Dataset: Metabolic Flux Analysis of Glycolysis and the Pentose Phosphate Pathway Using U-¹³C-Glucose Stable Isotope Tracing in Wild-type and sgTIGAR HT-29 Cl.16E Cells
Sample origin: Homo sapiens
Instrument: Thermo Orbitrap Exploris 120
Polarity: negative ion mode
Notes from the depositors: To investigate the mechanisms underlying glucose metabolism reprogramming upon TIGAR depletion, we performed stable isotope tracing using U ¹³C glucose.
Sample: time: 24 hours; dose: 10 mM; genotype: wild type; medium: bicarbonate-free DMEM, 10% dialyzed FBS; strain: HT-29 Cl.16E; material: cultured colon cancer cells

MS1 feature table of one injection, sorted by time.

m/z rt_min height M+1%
115.0222 5.68 3.1e5 -
114.0188 5.68 2.8e5 -
173.0092 5.68 2.4e5 -
87.0088 5.68 2.1e5 -
432.0328 5.68 1.0e6 -
431.0293 5.68 9.9e5 -
433.0361 5.68 6.5e5 42
426.0128 5.68 6.4e5 -
453.0181 5.68 3.4e5 -
168.9812 5.68 3.4e5 -
456.0282 5.68 3.2e5 -
232.0130 5.68 3.0e5 -
234.0287 5.68 2.4e5 -
202.9689 5.69 9.2e5 -
280.0616 5.69 7.4e5 -
458.9476 5.69 2.8e5 -
488.8773 5.69 1.1e6 -
608.8359 5.69 3.7e5 -
178.9601 5.69 3.0e5 -
316.8691 5.70 1.5e6 -
330.8793 5.70 6.8e5 -
534.8048 5.70 5.9e5 -
298.8584 5.70 4.7e5 -
830.3053 5.70 4.4e5 -
241.0119 5.70 3.9e5 -
804.7901 5.70 2.9e5 -
434.8517 5.70 2.8e5 -
652.7561 5.70 2.4e5 -
202.9323 5.70 7.1e5 -
586.8541 5.70 5.8e5 -
232.9024 5.70 4.9e5 -
556.7866 5.70 4.3e5 -
684.8305 5.70 4.2e5 -
428.8473 5.70 2.4e5 -
398.8861 5.71 1.7e6 -
201.0709 5.71 1.3e6 -
412.8697 5.71 1.3e6 -
296.8948 5.71 9.7e5 -
510.8591 5.71 5.5e5 -
318.9198 5.71 4.8e5 -
178.9727 5.71 3.8e5 -
521.9833 5.71 3.4e5 -
428.8560 5.71 2.5e5 -
390.9003 5.71 1.8e6 -
412.8822 5.71 1.7e6 -
160.9297 5.71 4.6e5 -
339.9921 5.71 3.4e5 -
532.8287 5.71 3.0e5 -
474.8125 5.71 2.6e5 -
607.3080 5.71 2.4e5 -
318.8768 5.72 7.0e5 -
356.8615 5.72 2.8e5 -
436.8279 5.72 2.1e6 9
174.9469 5.72 9.7e5 -
416.8426 5.72 5.4e5 -
260.9391 5.72 4.9e5 -
258.9265 5.72 4.0e5 -
654.7632 5.72 3.4e5 -
420.8680 5.72 2.6e5 -
610.7996 5.72 4.9e5 -
397.8897 5.72 4.7e5 -
92.0345 5.72 4.4e5 -
114.0561 5.72 3.4e5 -
548.8151 5.72 3.0e5 -
706.8124 5.72 3.0e5 -
518.8448 5.72 2.6e5 -
676.7453 5.72 2.5e5 -
679.8059 5.72 2.3e5 -
254.9133 5.73 1.0e6 -
774.7218 5.73 2.3e5 -
197.8950 5.73 1.6e6 -
96.9607 5.73 1.3e6 -
120.0316 5.73 3.1e5 -
194.9524 5.73 2.4e5 -
193.0264 5.74 1.1e6 -
229.0829 5.74 2.4e5 -
179.8844 5.74 2.3e5 -
336.8875 5.74 1.6e6 -
532.8410 5.74 1.1e6 -
234.0287 5.74 9.5e5 -
198.8932 5.74 5.4e5 -
728.7951 5.74 4.3e5 -
128.0354 5.74 3.7e5 -
450.8381 5.74 3.0e5 -
826.7715 5.74 2.9e5 -
88.0404 5.74 2.9e5 -
178.8843 5.75 1.8e6 -
152.9863 5.75 6.0e5 -
548.0809 5.75 3.3e5 -
630.8183 5.75 6.9e5 -
848.7540 5.75 2.1e5 -
434.8641 5.76 1.6e6 -
547.0773 5.76 2.9e5 -
141.0170 5.76 1.4e6 -
197.8950 5.77 1.9e6 -
631.2003 5.77 1.8e6 -
613.1399 5.77 9.0e5 26
397.0951 5.77 8.2e5 -
623.1735 5.77 8.0e5 -
628.1903 5.77 5.2e5 -
133.0143 5.77 5.2e5 -
174.9884 5.77 2.3e5 -
388.0650 5.77 2.0e6 14
629.1937 5.77 1.9e6 61
301.1251 5.77 1.9e6 -
632.2037 5.77 1.7e6 8
621.1668 5.77 1.3e6 57
391.0751 5.77 1.2e6 9
194.9004 5.77 8.0e5 -
290.0882 5.77 7.9e5 -
618.1567 5.77 6.7e5 -
620.1634 5.77 6.7e5 -
398.0986 5.77 5.8e5 -
293.0983 5.77 5.2e5 -
616.1500 5.77 4.9e5 28
619.1601 5.77 4.8e5 -
299.1184 5.77 3.9e5 -
627.1871 5.77 3.7e5 -
322.0446 5.77 2.4e5 -
300.1217 5.77 2.0e5 -
191.0197 5.77 2.0e6 -
136.0243 5.77 7.0e5 -
265.1479 5.77 4.0e5 -
381.0913 5.77 3.3e5 -
652.8006 5.78 6.1e5 -
750.7773 5.78 3.3e5 -
352.8612 5.78 2.3e5 -
433.1060 5.78 8.3e5 -
554.8230 5.78 8.1e5 -
456.8462 5.78 6.5e5 -
772.7602 5.78 3.0e5 -
115.0037 5.79 8.2e5 -
674.7826 5.79 2.7e5 -
203.0230 5.79 2.6e5 -
168.9813 5.79 5.5e5 -
296.8201 5.79 2.8e5 -
198.8991 5.79 2.7e5 -
576.8050 5.79 2.7e5 -
141.0170 5.80 1.6e6 -
247.0320 5.80 4.2e5 -
296.9825 5.80 3.5e5 -
88.0404 5.80 2.3e5 -
411.0218 5.80 1.7e6 4
410.0184 5.80 1.4e6 -
699.0536 5.80 1.3e6 -
408.0117 5.80 9.6e5 -
696.0435 5.80 6.1e5 62
409.0150 5.80 4.6e5 -
402.9949 5.80 3.9e5 -
691.0267 5.80 2.7e5 -
331.0555 5.80 2.3e5 -
797.0316 5.80 2.1e5 -
601.0766 5.81 1.0e6 -
698.0504 5.81 9.9e5 -
598.0668 5.81 5.5e5 59
721.0360 5.81 3.7e5 -
796.0279 5.81 2.4e5 -
720.0323 5.81 2.3e5 -
115.0037 5.81 1.4e6 -
570.0646 5.81 1.1e6 -
600.0735 5.81 7.3e5 -
130.0874 5.81 4.4e5 -
565.0480 5.81 2.8e5 -
547.9230 5.81 2.4e5 -
553.0047 5.81 2.3e5 -
191.0198 5.81 1.8e6 -
201.0255 5.81 1.8e6 -
241.0119 5.81 9.9e5 -
812.1125 5.81 4.4e5 -
427.9641 5.81 2.6e5 -
455.0276 5.81 2.4e5 -
811.1093 5.81 2.3e5 -
550.9977 5.81 2.3e5 -
453.0210 5.81 2.2e5 -
593.0500 5.81 2.2e5 -
117.0104 5.82 1.3e6 -
120.9808 5.82 6.0e5 -
203.0231 5.82 3.1e5 -
513.0295 5.82 2.7e5 -
429.0322 5.82 2.5e5 -
454.0242 5.82 2.4e5 -
665.0602 5.82 2.1e5 55
192.0180 5.82 1.8e6 -
435.0523 5.82 1.5e6 6
195.0331 5.82 8.1e5 -
150.9707 5.82 7.5e5 13
92.0345 5.82 6.5e5 -
171.9913 5.82 5.8e5 -
541.0231 5.82 5.5e5 -
643.0774 5.82 3.3e5 -
514.0327 5.82 2.4e5 -
644.0816 5.82 2.2e5 -
515.0359 5.82 2.1e5 -
115.0037 5.83 1.7e6 -
74.0239 5.83 1.2e6 -
134.0176 5.83 7.7e5 10
430.0356 5.83 4.2e5 -
642.0745 5.83 2.3e5 -
120.9809 5.83 2.0e6 -
311.9768 5.83 7.0e5 -
730.0772 5.83 6.8e5 22
403.0538 5.83 3.5e5 -
271.9843 5.83 3.2e5 -
80.9633 5.83 3.0e5 -
387.9718 5.83 2.4e5 -
102.9703 5.83 2.4e5 -
409.9538 5.83 2.3e5 -
843.1358 5.84 1.8e6 19
232.0105 5.84 1.6e6 4
501.0306 5.84 1.2e6 9
519.0412 5.84 1.1e6 8
158.9254 5.84 1.1e6 -
865.1182 5.84 1.1e6 21
443.0462 5.84 1.0e6 -
200.9472 5.84 4.0e5 -
117.0104 5.84 1.3e6 5
654.0822 5.84 1.1e6 13
194.0297 5.84 6.6e5 -
71.0139 5.84 5.5e5 -
74.9998 5.84 3.0e5 -
523.0125 5.84 3.0e5 -
179.0561 5.84 2.7e5 -
308.0054 5.85 7.6e5 -
113.0155 5.85 6.0e5 -
963.0946 5.85 5.2e5 -
941.1125 5.85 4.2e5 -
476.0784 5.85 3.2e5 -
676.0641 5.85 3.2e5 -
850.0357 5.85 3.0e5 -
887.1001 5.85 2.3e5 -
195.9921 5.85 2.3e5 -
345.0089 5.85 2.1e5 -
112.0517 5.85 1.3e6 -
752.0599 5.85 6.3e5 -
300.8662 5.85 2.2e5 -
175.0159 5.85 2.2e5 -
639.0003 5.86 3.3e5 -
364.9678 5.86 3.2e5 -
774.0413 5.86 3.1e5 -
872.0180 5.86 2.3e5 -
113.0155 5.86 6.8e5 -
197.0398 5.86 5.9e5 -
329.9874 5.86 5.5e5 -
351.9692 5.86 4.9e5 -
116.0256 5.86 3.0e5 -
563.0051 5.86 2.9e5 -
660.9825 5.86 2.6e5 -
111.0088 5.86 2.0e6 -
195.0331 5.86 1.4e6 -
196.0365 5.86 1.2e6 -
74.0240 5.86 8.7e5 -
194.9465 5.86 7.8e5 -
112.0122 5.86 7.6e5 -
173.0091 5.86 4.0e5 9
87.0087 5.86 3.7e5 -
547.9231 5.86 2.6e5 -
318.8768 5.87 4.6e5 -
74.0239 5.87 7.3e5 -
216.9285 5.88 3.4e5 -
176.9360 5.88 7.7e5 -
92.0345 5.88 4.6e5 -
336.8874 5.88 3.5e5 -
456.8462 5.88 3.4e5 -
469.0979 5.88 2.1e5 36
116.9286 5.89 4.0e5 -
149.0092 5.89 3.3e5 -
203.0674 5.89 2.4e5 -
194.9059 5.90 6.1e5 -
197.0399 5.90 3.5e5 -
165.0193 5.90 4.0e5 -
238.9104 5.90 2.2e5 -
178.0259 5.91 3.7e5 -
179.0292 5.91 2.7e5 -
178.9727 5.91 2.1e5 -
121.0295 5.91 3.0e5 -
115.0037 5.91 1.1e6 -
92.0345 5.91 4.3e5 -
130.0227 5.91 3.6e5 -
154.9656 5.91 2.5e5 -
88.0396 5.92 1.8e6 -
86.0328 5.92 5.7e5 -
116.9286 5.92 4.5e5 -
87.0362 5.92 4.1e5 -
129.0194 5.92 2.6e5 -
116.0256 5.92 7.3e5 -
175.0158 5.92 4.5e5 -
176.0191 5.92 2.5e5 -
385.0014 5.92 2.4e5 -
177.0226 5.93 1.2e6 -
74.0239 5.93 1.7e6 -
73.0206 5.93 7.7e5 -
114.0189 5.93 6.3e5 -
87.0362 5.94 1.3e6 -
86.0328 5.94 1.1e6 -
129.0194 5.94 6.0e5 -
296.0565 5.94 5.4e5 -
130.0874 5.94 3.4e5 10
146.9660 5.94 2.6e5 -
116.0256 5.94 1.3e6 -
130.0227 5.94 1.1e6 -
175.0159 5.94 7.2e5 -
168.9894 5.94 6.4e5 -
131.0261 5.94 5.8e5 -
85.0295 5.94 5.4e5 -
176.0192 5.94 4.9e5 -
342.8954 5.94 2.3e5 -
115.0222 5.95 1.4e6 -
177.0226 5.95 1.3e6 -
260.8924 5.95 2.7e5 -
364.9608 5.95 2.5e5 -
327.0705 5.97 4.6e5 -
116.9286 5.97 5.6e5 -
282.9577 5.97 4.4e5 -
194.9059 5.98 1.0e6 -
146.9660 5.98 4.5e5 -
134.8947 5.98 4.2e5 -
134.0176 5.98 3.8e5 -
195.0331 5.98 3.4e5 -
196.0364 5.98 2.8e5 -
168.0431 5.98 2.4e5 -
193.0264 5.99 1.5e6 -
241.0595 5.99 3.4e5 -
74.0240 6.00 8.3e5 -
113.0155 6.00 4.6e5 -
172.0008 6.00 3.6e5 -
195.0717 6.00 3.1e5 -
219.5625 6.00 2.1e5 -
111.0088 6.00 1.2e6 -
134.0176 6.00 6.1e5 -
112.0121 6.00 4.2e5 -
194.0684 6.00 7.8e5 -
440.1324 6.00 2.3e5 22
168.9894 6.01 7.1e5 5
113.0155 6.01 4.9e5 -
88.0404 6.01 3.4e5 14
148.0720 6.01 2.6e5 -
171.0411 6.01 2.1e5 -
411.0218 6.01 2.0e6 4
192.0618 6.01 2.0e6 -
74.0247 6.01 1.4e6 4
408.0117 6.01 9.0e5 -
195.0718 6.01 7.8e5 -
145.0619 6.01 5.5e5 15
402.9949 6.01 4.9e5 16
122.9853 6.01 4.1e5 -
185.0567 6.01 3.6e5 -
114.0561 6.01 2.9e5 -
147.0686 6.01 2.1e5 -
410.0184 6.02 1.4e6 -
208.0841 6.02 1.0e6 25
207.0807 6.02 8.1e5 -
202.0788 6.02 7.8e5 15
205.0740 6.02 6.0e5 -
409.0151 6.02 5.4e5 -
203.0866 6.02 4.7e5 -
210.0908 6.02 4.5e5 -
206.0774 6.02 3.1e5 -
239.0166 6.02 2.7e5 -
750.1530 6.02 2.6e5 -
203.0673 6.02 1.9e6 9
197.0398 6.02 4.2e5 -
201.0711 6.02 4.2e5 -
190.0736 6.02 2.2e5 24
646.1678 6.03 4.1e5 23
728.1711 6.03 3.1e5 23
201.0255 6.03 1.9e6 -
141.0170 6.03 1.9e6 -
111.0088 6.03 1.5e6 -
117.0104 6.03 1.4e6 -
74.0241 6.03 1.0e6 -
630.1939 6.03 6.7e5 25
73.0206 6.03 6.2e5 -
92.0345 6.03 6.0e5 -
122.9853 6.03 5.6e5 -
813.2606 6.03 4.5e5 34
89.0244 6.03 4.3e5 -
712.1972 6.03 4.0e5 20
829.2339 6.03 2.9e5 29
608.2121 6.04 8.8e5 19
280.0356 6.04 5.2e5 -
791.2781 6.04 4.2e5 27
173.0091 6.04 2.8e5 19
91.0505 6.04 5.5e5 -
118.0510 6.04 2.3e5 -
136.0437 6.05 1.9e6 -
135.0404 6.05 1.7e6 -
134.0176 6.05 8.3e5 8
92.0345 6.05 5.9e5 -
179.0495 6.05 5.5e5 -
134.0370 6.05 5.3e5 -
132.0303 6.05 4.9e5 -
178.0461 6.05 3.9e5 -
116.0071 6.05 2.7e5 -
246.0732 6.05 2.3e5 -
141.0170 6.05 2.0e6 -
117.0104 6.05 1.1e6 -
327.0705 6.05 5.1e5 -
122.9853 6.05 3.9e5 -
203.0231 6.05 3.2e5 -
178.9727 6.05 3.2e5 -
